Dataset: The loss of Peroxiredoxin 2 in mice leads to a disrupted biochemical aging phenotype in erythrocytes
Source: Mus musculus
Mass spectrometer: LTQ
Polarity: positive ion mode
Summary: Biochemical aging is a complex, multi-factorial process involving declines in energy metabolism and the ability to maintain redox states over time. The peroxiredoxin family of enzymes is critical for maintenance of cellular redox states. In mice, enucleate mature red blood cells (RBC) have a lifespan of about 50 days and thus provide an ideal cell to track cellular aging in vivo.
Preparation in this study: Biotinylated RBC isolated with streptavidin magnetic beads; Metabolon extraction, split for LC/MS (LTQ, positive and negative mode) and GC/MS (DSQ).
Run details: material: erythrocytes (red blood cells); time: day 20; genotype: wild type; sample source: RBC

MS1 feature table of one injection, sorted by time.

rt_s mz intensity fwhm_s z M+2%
7 411.0 7.4e3 7 1 -
27 329.2 6.9e3 3 - -
29 411.2 7.8e3 4 1 22
32 137.0 5.5e4 4 - -
32 165.0 4.4e4 4 - -
32 124.0 3.6e4 4 - -
32 139.0 3.5e4 4 - -
32 234.1 3.3e4 4 1 -
32 149.0 2.9e4 4 - -
32 136.3 2.0e4 9 - -
32 138.1 1.9e4 4 - -
32 163.0 1.8e4 4 - -
32 120.2 1.5e4 4 - -
33 166.9 5.4e4 4 - -
33 150.2 2.6e4 4 - -
33 179.0 1.4e4 4 - -
33 134.1 1.0e4 4 - -
33 212.1 7.4e3 4 - -
33 267.1 6.3e3 7 - -
33 166.1 3.4e4 4 - -
34 216.3 8.9e3 5 - -
34 133.0 5.7e4 4 - -
34 278.3 6.1e3 17 - -
34 146.2 4.2e4 5 - -
35 372.9 8.3e3 3 - -
35 104.4 8.1e3 2 - -
35 424.8 7.8e3 2 - -
35 340.9 7.4e3 3 - -
35 289.0 1.1e4 2 - -
35 356.9 1.0e4 3 - -
35 273.1 1.0e4 4 - -
35 440.8 9.5e3 2 - -
35 375.3 8.4e3 3 - -
35 576.7 7.0e3 2 - -
35 349.2 6.4e3 1 - -
36 298.2 2.1e4 6 - -
36 145.1 1.7e4 9 - -
36 346.4 8.8e3 3 - -
36 257.1 6.7e3 6 - -
36 492.7 6.7e3 2 - -
36 295.9 6.7e3 5 - -
36 388.6 6.2e3 3 - -
36 417.3 5.2e4 5 - -
36 245.0 3.4e4 5 1 -
36 239.2 2.0e4 4 - -
36 255.1 1.6e4 6 - -
36 229.1 1.2e4 11 - -
36 301.1 1.0e4 2 - -
36 448.8 1.0e4 3 - -
36 379.8 7.9e3 5 - -
36 508.7 7.8e3 2 - -
36 430.8 2.6e4 4 1 -
36 208.1 1.9e4 5 - -
36 141.2 1.5e4 5 - -
36 496.1 1.1e4 2 - -
36 275.9 1.0e4 2 - -
36 140.2 7.2e3 4 - -
37 362.7 3.7e4 4 1 -
37 173.1 3.2e4 4 - -
37 463.8 1.7e4 4 - -
37 127.2 1.6e4 7 - -
37 566.8 1.6e4 4 - -
37 667.5 1.1e4 4 - -
37 154.0 1.0e4 9 - -
37 160.1 6.9e3 5 - -
37 434.2 6.3e3 6 - -
37 582.7 4.4e4 4 - -
37 684.6 2.9e4 4 - -
37 768.5 2.3e4 4 - -
37 786.5 1.5e4 5 - -
37 668.6 1.5e4 4 - -
37 244.0 1.5e4 4 - -
37 311.9 1.3e4 3 - -
37 860.5 7.2e3 2 - -
37 804.6 6.3e3 4 - -
38 514.7 5.7e4 4 - -
38 700.6 3.6e4 4 1 27
38 597.9 2.7e4 2 - -
38 748.5 1.6e4 2 - -
38 775.5 1.1e4 2 - -
38 893.6 1.1e4 2 - -
38 678.5 9.4e3 4 - -
38 787.0 9.0e3 4 - -
38 950.3 8.9e3 1 - -
38 838.5 8.7e3 2 - -
38 869.4 8.1e3 2 - -
38 938.4 7.8e3 5 - -
38 818.5 5.4e4 4 - -
38 290.8 5.4e4 3 - -
38 632.6 4.8e4 3 1 -
38 902.4 3.3e4 3 - -
38 428.7 3.3e4 3 - -
38 852.4 2.9e4 3 - -
38 886.5 2.9e4 3 - -
38 442.7 2.8e4 3 - -
38 918.4 2.8e4 3 1 -
38 814.3 2.5e4 2 1 -
38 816.5 2.3e4 2 - -
38 802.6 2.3e4 4 - -
38 870.5 2.3e4 3 1 -
38 498.8 2.2e4 4 - -
38 594.7 2.1e4 4 1 -
38 934.3 1.9e4 4 - -
38 954.6 1.6e4 2 - -
38 634.6 1.4e4 4 - -
38 526.4 1.4e4 2 - -
38 674.6 1.4e4 2 - -
38 680.5 1.3e4 2 - -
38 986.4 1.3e4 2 - -
38 374.7 1.3e4 3 - -
38 883.1 1.1e4 3 - -
38 605.5 1.1e4 2 - -
38 736.7 8.2e3 3 - -
38 806.6 6.3e3 2 - -
38 510.7 6.3e4 3 - -
38 666.5 6.3e4 4 - -
38 798.4 5.7e4 2 1 -
38 866.3 5.5e4 2 - -
38 260.9 5.5e4 4 - -
38 734.5 5.3e4 4 - -
38 850.4 5.1e4 3 1 -
38 716.5 4.9e4 3 1 -
38 730.5 4.8e4 3 - -
38 648.5 4.4e4 3 1 -
38 209.0 4.4e4 4 - -
38 564.6 4.4e4 3 1 -
38 662.5 4.2e4 3 1 -
38 580.6 4.1e4 2 1 -
38 800.5 4.1e4 3 1 -
38 548.7 4.0e4 4 - -
38 650.6 3.7e4 4 - -
38 784.5 3.6e4 3 - -
38 732.5 3.5e4 2 1 -
38 464.8 3.4e4 4 - -
38 884.4 3.2e4 2 1 -
38 512.6 2.8e4 2 - -
38 836.5 2.6e4 4 - -
38 718.6 2.6e4 5 1 -
38 664.6 2.6e4 2 1 -
38 313.0 2.5e4 7 - -
38 360.8 2.3e4 3 - -
38 752.6 2.2e4 4 - -
38 756.6 1.8e4 1 1 -
38 740.6 1.7e4 2 1 -
38 588.5 1.7e4 2 1 -
38 691.6 1.6e4 2 1 -
38 826.6 1.6e4 2 - -
38 842.5 1.5e4 2 - -
38 859.6 1.4e4 2 - -
38 380.8 1.3e4 5 - -
38 774.6 1.3e4 2 - -
38 708.6 1.3e4 2 1 -
38 604.6 1.3e4 2 - -
38 867.6 1.2e4 2 - -
38 936.4 1.1e4 2 - -
38 706.6 1.0e4 3 - -
38 647.5 9.8e3 3 - -
38 790.6 9.4e3 2 - -
38 791.9 8.9e3 3 - -
38 762.4 8.1e3 3 - -
38 685.5 7.9e3 3 - -
38 556.8 7.8e3 4 - -
38 539.5 7.7e3 3 - -
38 618.6 7.4e3 3 - -
38 612.5 7.1e3 2 - -
38 573.5 6.9e3 3 - -
38 550.7 6.8e3 3 - -
38 910.7 6.5e3 2 - -
39 211.2 3.4e4 6 - -
39 213.2 3.3e4 1 - -
39 433.2 3.1e4 5 - -
39 155.0 2.6e4 8 - -
39 622.5 2.4e4 2 - -
39 516.8 2.1e4 1 - -
39 596.6 2.1e4 3 - -
39 418.4 2.0e4 5 - -
39 640.4 2.0e4 2 - -
39 672.6 1.9e4 2 - -
39 675.5 1.8e4 2 1 -
39 624.5 1.8e4 2 - -
39 568.7 1.7e4 3 - -
39 652.7 1.7e4 2 - -
39 690.6 1.7e4 2 - -
39 673.6 1.6e4 3 - -
39 360.1 1.6e4 4 - -
39 536.6 1.6e4 2 - -
39 500.7 1.5e4 2 - -
39 444.8 1.5e4 5 - -
39 638.6 1.3e4 2 1 -
39 606.0 1.3e4 2 - -
39 620.7 1.3e4 2 - -
39 572.0 1.3e4 1 - -
39 528.7 1.3e4 2 - -
39 725.5 1.2e4 2 - -
39 759.7 1.2e4 2 1 -
39 723.7 1.2e4 3 - -
39 808.5 1.2e4 3 - -
39 526.7 1.1e4 4 - -
39 906.6 1.0e4 1 - -
39 312.2 9.6e3 3 - -
39 606.8 9.3e3 2 1 -
39 686.6 9.2e3 2 - -
39 944.8 9.2e3 3 - -
39 584.7 9.2e3 4 1 -
39 303.3 9.0e3 2 - -
39 712.6 7.9e3 3 - -
39 583.7 7.4e3 4 - -
39 696.6 7.2e3 3 - -
39 505.7 6.2e3 3 - -
39 246.3 5.4e4 2 1 -
39 220.2 4.9e4 1 - -
39 197.1 4.1e4 3 - -
39 156.2 3.6e4 2 - -
39 384.8 2.6e4 1 - -
39 484.5 2.5e4 1 - -
39 161.1 2.4e4 2 - -
39 265.0 2.4e4 2 - -
39 468.7 2.1e4 2 - -
39 552.6 1.7e4 2 - -
39 304.0 1.7e4 2 - -
39 301.1 1.6e4 2 - -
39 316.9 1.6e4 2 - -
39 296.9 1.4e4 2 - -
39 321.1 1.3e4 2 - -
39 372.0 1.3e4 2 - -
39 520.8 1.2e4 2 - -
39 165.1 1.2e4 2 - -
39 570.5 1.2e4 2 - -
39 233.2 1.2e4 2 - -
39 521.8 1.2e4 3 - -
39 554.8 1.2e4 2 1 -
39 335.0 1.1e4 3 - -
39 538.5 1.1e4 2 - -
39 234.1 1.1e4 2 - -
39 284.1 1.0e4 2 - -
39 322.0 9.9e3 3 - -
39 497.8 9.2e3 3 - -
39 376.9 8.7e3 4 - -
39 515.9 8.5e3 2 - -
39 486.7 8.4e3 1 - -
39 523.7 8.0e3 2 - -
39 567.8 7.9e3 3 - -
39 240.2 7.1e3 2 - -
39 592.8 6.3e3 2 - -
39 389.9 6.3e3 2 - -
39 542.8 6.2e3 2 - -
39 846.0 6.1e3 3 - -
40 143.0 5.4e4 2 - -
40 164.0 4.2e4 1 - -
40 203.1 3.5e4 2 - -
40 399.1 2.7e4 1 - -
40 219.2 2.5e4 8 - -
40 305.0 2.1e4 1 - -
40 402.8 1.6e4 1 - -
40 254.1 1.5e4 1 - -
40 249.1 1.4e4 3 - -
40 144.1 1.3e4 6 - -
40 386.9 1.2e4 1 - -
40 113.1 1.2e4 2 - -
40 289.0 1.1e4 1 - -
40 369.0 1.1e4 2 - -
40 336.9 1.0e4 6 - -
40 443.7 9.8e3 3 - -
40 300.0 9.2e3 1 - -
40 401.4 8.6e3 1 - -
40 241.1 8.0e3 3 - -
40 336.0 7.8e3 3 - -
40 253.1 7.3e3 5 - -
40 489.7 6.7e3 3 - -
40 388.9 6.7e3 2 - -
40 414.9 6.4e3 4 - -
40 273.0 6.2e3 11 - -
40 458.5 6.2e3 2 - -
40 465.9 6.1e3 6 - -
40 126.1 4.8e4 1 - -
40 149.1 3.0e4 4 - -
40 292.9 2.8e4 3 - -
40 283.1 1.8e4 2 - -
40 224.0 1.4e4 1 - -
40 371.0 1.4e4 4 - -
40 346.0 1.1e4 3 - -
40 329.9 1.0e4 3 - -
40 541.5 9.7e3 2 - -
40 212.2 9.3e3 6 - -
40 419.0 6.7e3 3 - -
40 323.3 6.7e3 5 - -
40 117.0 5.7e4 4 - -
40 216.1 5.2e4 2 - -
40 383.7 4.1e4 2 - -
40 228.1 3.4e4 2 - -
40 225.2 2.9e4 4 - -
40 307.9 2.8e4 2 - -
40 309.1 2.5e4 2 1 -
40 263.1 1.2e4 3 - -
40 382.8 8.7e3 3 - -
40 302.4 8.2e3 3 - -
40 314.0 6.9e3 2 - -
40 470.9 6.7e3 4 - -
41 268.1 6.2e4 3 - -
41 132.1 3.1e4 2 - -
41 307.0 1.9e4 2 - -
41 251.1 1.5e4 7 - -
41 338.2 5.6e4 2 - -
41 162.1 5.2e4 2 - -
41 472.0 3.8e4 2 - -
41 355.2 3.0e4 2 - -
41 447.9 1.6e4 3 - -
41 267.0 1.4e4 3 - -
41 306.4 1.0e4 1 - -
41 270.2 8.3e3 2 - -
41 193.2 3.5e4 2 - -
41 373.0 1.8e4 2 - -
41 200.3 1.3e4 5 - -
41 417.9 7.5e3 3 - -
41 250.3 6.2e3 2 - -
42 204.2 5.7e4 4 - -
42 248.1 3.4e4 2 - -
42 130.3 1.3e4 9 - -
42 214.2 8.9e3 4 - -
42 187.1 5.0e4 4 - -
42 166.1 1.8e4 3 - -
43 325.3 1.1e4 8 - -
43 252.2 1.1e4 2 - -
43 269.1 1.1e4 6 - -
43 280.1 1.0e4 3 - -
43 262.1 7.2e3 6 - -
43 346.0 1.4e4 2 - -
43 146.2 3.4e4 2 - -
43 292.2 9.2e3 3 - -
44 138.1 5.5e4 2 - -
44 113.1 8.6e3 6 - -
44 323.1 2.2e4 3 - -
44 373.2 2.2e4 3 - -
44 379.2 1.8e4 4 - -
44 454.0 7.5e3 3 - -
45 455.0 2.3e4 3 1 -
45 272.1 1.6e4 4 - -
45 310.1 1.1e4 4 - -
45 378.2 6.8e3 4 - -
45 712.6 6.4e3 2 - -
45 303.0 7.3e3 3 - -
45 510.0 6.1e3 3 1 20
46 162.1 5.6e4 2 - -
46 244.1 1.6e4 2 - -
46 247.1 7.5e3 8 - -
47 369.3 3.3e4 7 1 -
47 144.2 1.8e4 3 - -
47 184.1 1.7e4 3 - -
47 252.1 1.0e4 3 - -
47 411.1 7.8e3 3 - -
47 684.1 6.6e3 2 1 -
48 459.1 6.0e4 3 1 10
48 268.1 1.2e4 3 - -
49 246.1 3.5e4 4 - -
49 346.0 2.0e4 5 1 -
50 335.1 5.0e4 2 - -
50 175.1 3.2e4 3 - -
51 269.1 2.6e4 3 - -
51 293.1 1.4e4 6 - -
51 176.1 8.0e3 4 - -
51 292.0 7.9e3 3 - -
51 314.1 7.3e3 4 - -
51 309.1 6.8e3 4 - -
51 315.1 1.2e4 5 1 -
52 301.1 6.2e3 5 - -
53 336.0 1.7e4 4 1 -
53 577.9 6.8e3 3 - -
54 278.2 2.7e4 3 - -
55 329.9 1.1e4 4 - -
55 248.1 6.5e3 4 - -
56 249.1 3.3e4 3 1 -
57 437.1 9.4e3 2 1 -
58 487.1 1.4e4 2 1 16
59 146.1 1.2e4 2 - -
60 162.1 3.2e4 2 - -
60 224.1 1.3e4 4 - -
60 411.1 9.8e3 9 - -
60 336.5 6.1e3 2 - -
60 219.1 5.7e4 2 - -
60 484.3 4.0e4 4 1 3
60 218.2 1.7e4 2 - -
60 256.2 9.6e3 10 - -
60 274.1 8.7e3 2 - -
60 240.1 8.4e3 3 - -
60 242.1 6.0e3 5 - -
60 133.1 3.3e4 3 - -
60 337.0 6.7e3 2 - -
61 526.9 2.3e4 10 1 6
62 130.2 4.2e4 2 - -
62 428.0 3.2e4 9 1 7
62 437.2 1.2e4 2 1 18
63 409.1 3.1e4 4 1 -
63 189.1 1.2e4 3 - -
63 409.0 2.3e4 3 1 -
64 487.1 2.0e4 2 1 15
65 394.5 4.7e4 8 - -
65 275.4 7.7e3 3 - -
65 338.1 6.0e4 2 - -
65 563.7 3.9e4 2 1 -
65 357.0 2.0e4 2 - -
